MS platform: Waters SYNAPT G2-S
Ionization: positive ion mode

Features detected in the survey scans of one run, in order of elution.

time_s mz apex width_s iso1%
842 210.9399 5.1e2 53 -
842 234.3776 4.8e2 16 -
842 248.3587 4.6e2 36 -
842 187.4055 4.4e2 25 -
842 196.4107 4.2e2 25 -
842 185.8919 3.8e2 40 -
842 270.8838 3.7e2 56 -
842 339.8285 3.4e2 25 -
842 194.9485 3.1e2 28 -
842 189.8646 2.8e2 56 -
847 303.8825 1.3e3 40 -
847 367.8260 1.1e3 64 -
847 348.8854 1.0e3 44 -
847 237.9363 9.8e2 48 -
847 192.9301 9.0e2 48 -
847 240.3906 6.3e2 40 -
847 116.9762 5.6e2 25 -
847 409.7581 5.3e2 60 -
847 288.9196 4.4e2 12 -
847 278.8414 4.2e2 28 -
847 153.9195 4.1e2 36 -
847 180.4249 3.9e2 32 -
847 259.8919 3.6e2 48 -
847 116.9510 3.4e2 48 -
847 379.7838 3.3e2 45 -
847 276.8800 3.3e2 20 -
847 215.9033 3.2e2 16 -
847 225.8569 3.1e2 33 -
850 247.8908 1.0e3 33 -
850 172.8619 9.5e2 51 -
850 453.7821 7.8e2 36 -
850 385.8385 7.0e2 32 -
850 185.9299 6.9e2 28 -
850 287.9179 6.2e2 32 -
850 210.4076 5.3e2 32 -
850 368.8276 4.7e2 28 -
850 232.8671 4.4e2 25 -
850 210.9356 4.1e2 32 -
850 238.9349 3.9e2 48 -
855 262.3537 6.1e2 20 -
855 219.9349 5.4e2 44 -
855 408.7864 4.7e2 64 -
855 263.8590 3.7e2 28 -
855 171.4205 3.5e2 36 -
855 149.9295 3.4e2 36 -
855 223.8729 3.0e2 28 -
855 347.8534 2.8e2 28 -
858 188.9362 1.1e3 48 -
858 291.8567 5.7e2 20 -
858 168.9244 4.5e2 64 -
858 207.9318 3.7e2 53 -
858 269.8747 2.7e2 28 -
858 264.3439 2.6e2 33 -
866 408.8539 4.6e2 36 -
870 173.9302 6.8e2 61 -
870 241.8819 4.8e2 44 -
870 251.8963 4.4e2 53 -
870 311.9339 3.0e2 33 -
870 216.9400 3.0e2 25 -
870 410.7647 2.8e2 31 -
